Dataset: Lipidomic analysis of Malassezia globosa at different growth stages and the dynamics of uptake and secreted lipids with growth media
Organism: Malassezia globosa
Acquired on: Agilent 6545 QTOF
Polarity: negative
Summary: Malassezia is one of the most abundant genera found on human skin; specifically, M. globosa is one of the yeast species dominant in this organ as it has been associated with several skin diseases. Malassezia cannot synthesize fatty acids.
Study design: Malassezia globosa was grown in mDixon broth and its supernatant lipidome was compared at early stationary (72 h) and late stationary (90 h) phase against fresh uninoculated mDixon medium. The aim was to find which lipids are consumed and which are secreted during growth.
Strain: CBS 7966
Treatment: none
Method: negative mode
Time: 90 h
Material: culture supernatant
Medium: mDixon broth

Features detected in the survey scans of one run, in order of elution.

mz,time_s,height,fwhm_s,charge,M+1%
185.011,850,9.5e2,15,-,-
145.048,850,1.1e3,3,-,-
247.024,851,2.0e3,3,-,-
128.001,852,1.2e3,3,-,-
104.001,852,9.6e2,5,-,-
608.463,852,1.5e3,7,-,-
173.011,853,1.2e3,5,-,-
136.863,854,9.2e2,7,-,-
149.004,854,1.5e3,2,-,-
339.328,854,9.3e2,11,-,-
170.833,855,1.7e3,3,-,-
335.013,855,1.1e3,2,-,-
217.036,855,1.1e3,4,-,-
219.049,856,1.3e3,6,-,-
235.021,856,9.8e2,3,-,-
134.894,856,9.4e2,2,-,-
177.017,856,9.2e2,6,-,-
219.029,857,1.4e3,8,-,-
177.001,857,1.2e3,4,-,-
192.015,858,9.5e2,12,-,-
159.022,858,9.1e2,3,-,-
219.010,858,1.1e3,2,-,-
176.005,860,9.1e2,5,-,-
191.016,861,1.6e3,4,-,-
657.548,861,1.4e3,5,1,56
532.324,861,1.1e3,3,-,-
155.017,862,1.1e3,3,-,-
235.025,862,9.3e2,1,-,-
200.060,864,1.0e3,2,-,-
429.302,864,1.0e3,9,-,-
116.929,864,9.3e2,3,-,-
487.353,865,1.1e3,4,-,-
459.315,865,9.9e2,9,-,-
159.023,866,1.1e3,4,-,-
262.039,867,9.5e2,7,-,-
182.989,867,1.5e3,2,-,-
217.036,869,1.2e3,5,-,-
116.929,871,1.1e3,2,-,-
116.026,871,9.3e2,8,-,-
220.028,871,1.1e3,7,-,-
223.029,871,1.1e3,5,-,-
235.023,872,1.0e3,4,-,-
231.013,872,9.0e2,5,-,-
1167.262,873,1.3e3,6,-,-
1078.251,873,9.9e2,5,-,-
1079.247,873,2.2e3,5,1,87
104.001,873,1.0e3,11,-,-
1169.261,874,1.1e3,4,1,86
239.060,874,1.2e3,5,-,-
165.041,875,1.6e3,5,-,-
174.024,875,1.4e3,7,-,-
1168.263,875,1.2e3,5,-,-
255.233,875,9.1e2,5,-,-
175.874,876,1.0e3,10,-,-
200.059,876,9.3e2,3,-,-
233.029,877,1.1e3,2,-,-
161.004,877,1.1e3,3,-,-
189.022,877,9.3e2,9,-,-
116.025,878,1.1e3,2,-,-
1034.259,879,1.3e3,2,1,86
246.065,879,1.1e3,12,-,-
558.333,880,1.4e3,12,-,-
149.004,880,1.5e3,2,-,-
186.957,881,1.2e3,4,-,-
1033.260,881,1.3e3,6,-,-
245.028,882,9.7e2,4,-,-
284.269,883,1.0e3,7,-,-
263.036,884,1.1e3,3,-,-
219.049,885,1.3e3,3,-,-
134.894,885,9.1e2,9,-,-
160.009,885,1.6e3,2,-,-
415.322,886,9.9e2,15,-,-
145.049,888,1.0e3,10,-,-
109.041,888,1.0e3,5,-,-
177.016,891,1.0e3,12,-,-
416.324,891,9.2e2,4,-,-
206.014,893,1.2e3,4,-,-
245.030,894,9.8e2,2,-,-
142.925,894,9.2e2,11,-,-
231.013,895,1.3e3,10,-,-
217.035,895,1.3e3,3,-,-
168.836,895,1.1e3,5,-,-
186.956,896,9.3e2,4,-,-
159.022,896,1.0e3,7,-,-
193.012,899,1.3e3,2,-,-
176.020,901,1.2e3,2,-,-
104.001,903,1.0e3,3,-,-
136.863,903,1.1e3,13,-,-
246.064,904,1.3e3,5,-,-
118.997,904,1.2e3,1,-,-
235.023,906,1.5e3,6,-,-
206.014,906,1.4e3,9,-,-
230.015,906,1.0e3,6,-,-
471.382,907,9.2e2,16,-,-
221.024,907,1.1e3,8,-,-
990.233,907,1.1e3,4,1,84
247.025,907,1.4e3,3,-,-
223.029,907,1.1e3,6,-,-
989.233,907,9.5e2,8,-,-
451.294,908,1.7e3,7,1,31
417.324,908,1.9e3,10,-,-
265.149,908,1.1e3,4,-,-
217.035,908,9.8e2,2,-,-
501.308,908,9.3e2,11,-,-
146.012,908,2.4e3,11,-,-
565.380,908,1.1e3,3,-,-
1027.869,908,1.0e3,17,-,-
247.025,908,1.5e3,17,-,-
326.189,908,9.5e2,9,-,-
263.035,908,9.0e2,6,-,-
558.332,909,1.4e3,23,-,-
219.011,909,1.2e3,8,-,-
415.323,909,1.2e3,6,-,-
163.003,909,1.1e3,3,-,-
490.322,909,9.7e2,6,-,-
128.999,909,1.9e3,12,-,-
429.304,909,1.0e3,10,-,-
445.319,909,9.4e2,8,-,-
105.017,909,1.7e3,4,-,-
729.618,909,1.4e3,8,-,-
561.491,909,1.0e3,9,-,-
262.038,909,1.0e3,8,-,-
160.009,909,1.0e3,6,-,-
192.015,909,9.9e2,5,-,-
216.016,910,9.1e2,9,-,-
1175.780,910,1.2e3,4,1,77
293.179,910,2.3e3,10,1,22
231.012,910,1.4e3,3,-,-
165.041,910,1.1e3,3,-,-
177.015,910,9.4e2,5,-,-
218.014,911,9.7e2,4,-,-
156.014,911,1.4e3,6,-,-
129.003,911,1.1e3,2,-,-
443.351,911,9.5e2,11,-,-
533.317,912,1.1e3,10,-,-
217.014,912,9.1e2,8,-,-
339.329,912,1.3e3,3,-,-
155.017,912,1.0e3,14,-,-
217.035,912,1.2e3,5,-,-
190.019,913,1.8e3,6,-,-
461.330,913,1.0e3,6,-,-
139.007,913,1.7e3,3,-,-
429.305,913,1.1e3,3,-,-
284.267,913,1.0e3,3,-,-
104.001,913,1.4e3,6,-,-
193.011,913,1.0e3,2,-,-
207.010,914,1.6e3,16,-,-
161.004,915,1.5e3,5,-,-
189.022,915,1.3e3,5,-,-
174.024,916,1.8e3,5,-,-
148.008,916,1.6e3,6,-,-
234.026,916,1.4e3,10,-,-
503.323,916,1.0e3,11,-,-
459.314,917,1.5e3,5,-,-
159.022,917,9.5e2,5,-,-
128.001,918,1.3e3,3,-,-
109.041,918,9.1e2,5,-,-
257.937,919,1.1e3,3,-,-
134.895,919,9.6e2,16,-,-
176.019,920,1.1e3,6,-,-
490.318,920,9.1e2,4,-,-
129.021,921,2.3e3,4,-,-
128.999,921,1.8e3,8,-,-
429.285,921,1.1e3,3,-,-
145.049,921,9.4e2,33,-,-
132.868,921,1.7e3,3,-,-
125.900,922,9.7e2,5,-,-
173.010,923,1.3e3,9,-,-
182.988,923,1.2e3,9,-,-
133.009,923,2.4e3,4,-,-
201.055,925,1.0e3,15,-,-
206.014,926,1.1e3,5,-,-
246.027,927,1.7e3,3,-,-
116.928,927,1.2e3,4,-,-
231.013,930,1.1e3,10,-,-
142.925,931,1.1e3,4,-,-
239.061,933,1.1e3,2,-,-
189.021,933,1.1e3,6,-,-
231.013,934,1.3e3,6,-,-
128.999,935,1.5e3,5,-,-
104.020,936,9.9e2,1,-,-
557.368,937,1.2e3,2,-,-
235.023,937,1.5e3,25,-,-
221.024,938,9.1e2,6,-,-
239.060,939,1.5e3,5,-,-
168.836,939,1.0e3,17,-,-
220.028,940,1.0e3,10,-,-
165.041,940,9.6e2,4,-,-
474.312,940,9.5e2,4,-,-
313.079,940,1.1e3,5,-,-
123.902,942,1.6e3,6,-,-
246.065,943,1.3e3,7,-,-
429.301,943,1.1e3,9,-,-
104.021,943,9.6e2,4,-,-
160.010,943,9.4e2,4,-,-
462.314,944,1.1e3,2,-,-
255.234,944,9.1e2,5,-,-
116.025,945,1.2e3,8,-,-
247.026,946,9.6e2,4,-,-
1153.267,946,2.1e3,4,1,70
129.003,946,1.2e3,8,-,-
128.998,948,1.3e3,10,-,-
161.004,950,1.2e3,11,-,-
109.041,950,1.1e3,2,-,-
186.957,950,1.1e3,4,-,-
657.395,951,2.0e3,7,1,66
206.014,951,1.4e3,4,-,-
216.015,951,1.0e3,3,-,-
501.306,951,9.6e2,13,-,-
559.331,952,1.9e3,3,-,-
105.017,952,1.5e3,3,-,-
284.268,953,1.0e3,5,-,-
1107.279,954,1.1e3,5,-,-
560.332,954,9.9e2,13,-,-
221.024,955,1.0e3,3,-,-
529.322,955,1.1e3,16,-,-
1108.279,955,1.0e3,6,1,82
218.053,956,1.1e3,30,-,-
118.996,956,1.2e3,2,-,-
189.022,957,1.0e3,3,-,-
501.327,957,9.2e2,10,-,-
201.055,960,9.6e2,9,-,-
503.321,960,9.6e2,5,-,-
247.024,960,1.4e3,14,-,-
234.026,961,1.5e3,10,-,-
159.022,962,1.1e3,5,-,-
502.326,962,1.0e3,5,-,-
207.010,962,1.5e3,8,-,-
223.025,963,1.1e3,1,-,-
119.025,964,9.3e2,3,-,-
231.012,964,1.2e3,4,-,-
443.350,965,9.4e2,4,-,-
112.007,966,1.8e3,6,-,-
609.560,966,1.1e3,6,1,49
429.286,969,1.0e3,6,-,-
221.024,970,9.6e2,3,-,-
533.317,970,9.5e2,6,-,-
219.011,970,1.1e3,1,-,-
337.207,973,1.4e3,2,-,-
218.031,973,1.7e3,2,-,-
128.999,973,1.7e3,3,-,-
221.026,973,9.4e2,3,-,-
245.028,974,1.1e3,7,-,-
957.967,974,9.9e2,10,-,-
207.010,975,1.4e3,4,-,-
168.836,975,1.2e3,6,-,-
461.330,975,1.0e3,11,-,-
233.029,976,9.0e2,19,-,-
175.021,977,1.4e3,14,-,-
558.332,977,1.7e3,3,-,-
472.314,977,1.0e3,7,-,-
474.313,977,1.0e3,12,-,-
490.315,977,9.4e2,7,-,-
182.989,977,1.5e3,3,-,-
202.999,978,1.3e3,1,-,-
129.003,978,9.6e2,5,-,-
147.009,979,2.3e3,6,-,-
503.322,979,9.8e2,23,-,-
105.017,980,1.5e3,5,-,-
148.008,981,1.6e3,4,-,-
102.005,981,1.0e3,6,-,-
116.025,982,1.2e3,5,-,-
200.059,982,9.5e2,12,-,-
247.061,983,1.5e3,3,-,-
177.017,983,1.1e3,4,-,-
173.010,984,1.3e3,4,-,-
177.002,985,1.0e3,5,-,-
139.007,985,1.8e3,1,-,-
134.865,985,1.4e3,10,-,-
472.316,985,1.1e3,4,-,-
145.049,985,9.5e2,7,-,-
219.049,986,1.4e3,9,-,-
428.306,986,9.6e2,16,-,-
189.022,987,9.1e2,15,-,-
461.330,987,1.2e3,5,-,-
118.996,988,1.2e3,3,-,-
216.016,988,9.6e2,15,-,-
472.313,988,1.1e3,5,-,-
429.286,988,1.1e3,14,-,-
163.003,988,1.4e3,2,-,-
418.325,989,9.3e2,16,-,-
729.618,989,1.9e3,9,-,-
443.320,989,9.2e2,21,-,-
232.012,990,1.9e3,8,-,-
532.320,990,1.6e3,3,-,-
1175.778,990,1.1e3,12,-,-
202.999,990,9.9e2,7,-,-
231.012,990,9.7e2,8,-,-
500.310,990,9.6e2,9,-,-
193.011,990,1.4e3,4,-,-
185.010,990,1.0e3,10,-,-
186.007,991,2.3e3,8,-,-
265.148,991,1.1e3,7,-,-
490.320,991,9.4e2,7,-,-
326.189,992,1.2e3,5,-,-
730.621,992,9.9e2,15,-,-
451.294,992,2.4e3,14,-,-
274.021,992,1.0e3,7,-,-
1027.868,992,9.1e2,13,-,-
206.015,992,1.7e3,6,-,-
381.233,992,1.0e3,7,-,-
415.322,993,1.5e3,16,-,-
443.351,993,1.3e3,9,-,-
235.024,993,1.1e3,4,-,-
312.173,993,1.0e3,18,-,-
1176.781,993,9.8e2,16,-,-
177.002,994,1.1e3,5,-,-
128.002,994,1.9e3,3,-,-
471.382,994,1.4e3,12,-,-
501.307,994,9.8e2,11,-,-
134.895,995,1.2e3,12,-,-
145.898,995,1.0e3,6,-,-
490.313,995,9.8e2,9,-,-
161.004,996,1.3e3,6,-,-
326.188,996,1.4e3,3,-,-
156.014,996,2.0e3,15,-,-
207.011,996,1.5e3,6,-,-
245.027,997,1.0e3,3,-,-
501.324,997,9.8e2,4,-,-
221.024,998,9.6e2,8,-,-
461.332,999,1.1e3,7,-,-
657.515,999,2.1e3,6,1,51
149.004,1000,1.9e3,8,-,-
313.079,1000,1.6e3,5,-,-
726.504,1000,1.6e3,5,-,-
500.310,1000,9.8e2,11,-,-
1318.300,1000,9.1e2,6,1,72
145.016,1000,9.8e2,18,-,-
239.060,1001,1.9e3,6,-,-
165.041,1001,1.6e3,7,-,-
223.029,1001,1.4e3,7,-,-
445.318,1001,1.0e3,3,-,-
220.028,1001,1.2e3,7,-,-
109.041,1001,9.7e2,3,-,-
1315.302,1002,1.2e3,6,1,94
125.899,1002,1.1e3,8,-,-
192.014,1002,1.0e3,4,-,-
149.006,1002,1.4e3,7,-,-
429.303,1003,1.3e3,16,-,-
142.925,1003,9.7e2,2,-,-
231.013,1005,9.8e2,14,-,-
176.020,1005,1.1e3,6,-,-
501.308,1005,9.5e2,12,-,-
262.039,1006,9.1e2,11,-,-
501.322,1007,1.1e3,12,-,-
335.013,1007,1.4e3,7,-,-
265.148,1007,1.3e3,5,-,-
245.028,1007,9.3e2,8,-,-
284.269,1008,9.7e2,18,-,-
234.026,1008,1.4e3,7,-,-
458.318,1008,1.0e3,19,-,-
132.013,1008,2.3e3,2,-,-
246.026,1008,1.2e3,9,-,-
217.035,1008,9.1e2,2,-,-
147.009,1009,2.5e3,11,-,-
446.322,1009,9.2e2,1,-,-
429.285,1010,9.8e2,7,-,-
159.023,1010,9.6e2,24,-,-
529.322,1010,1.1e3,7,-,-
116.026,1011,9.2e2,8,-,-
118.996,1011,1.3e3,5,-,-
501.305,1011,1.0e3,4,-,-
202.998,1012,1.1e3,2,-,-
182.988,1012,1.0e3,10,-,-
557.369,1012,1.3e3,7,-,-
168.836,1012,1.0e3,3,-,-
1227.284,1012,1.4e3,5,1,120
162.007,1014,1.1e3,7,-,-
1198.237,1015,1.0e3,5,1,77
218.031,1016,1.5e3,8,-,-
132.001,1016,9.2e2,4,-,-
129.002,1016,1.1e3,3,-,-
1197.237,1016,9.7e2,3,-,-
160.008,1017,9.9e2,4,-,-
177.017,1018,1.4e3,9,-,-
201.055,1018,1.0e3,2,-,-
154.983,1018,9.5e2,4,-,-
413.310,1018,9.5e2,9,-,-
500.309,1018,9.3e2,8,-,-
223.028,1018,1.1e3,19,-,-
148.008,1019,1.8e3,1,-,-
173.011,1019,9.9e2,15,-,-
168.836,1019,9.4e2,14,-,-
175.874,1019,1.1e3,4,-,-
119.025,1020,1.0e3,7,-,-
218.053,1020,1.0e3,2,-,-
191.016,1020,1.7e3,8,-,-
729.620,1021,1.4e3,4,-,-
381.233,1021,9.5e2,5,-,-
257.937,1022,1.0e3,4,-,-
129.002,1022,1.2e3,4,-,-
248.023,1023,1.4e3,3,-,-
262.038,1023,1.1e3,6,-,-
284.268,1023,9.6e2,5,-,-
461.330,1024,1.1e3,11,-,-
235.023,1024,1.2e3,6,-,-
490.320,1024,9.5e2,21,-,-
443.319,1025,9.7e2,7,-,-
416.326,1026,1.2e3,14,-,-
201.022,1027,2.3e3,6,-,-
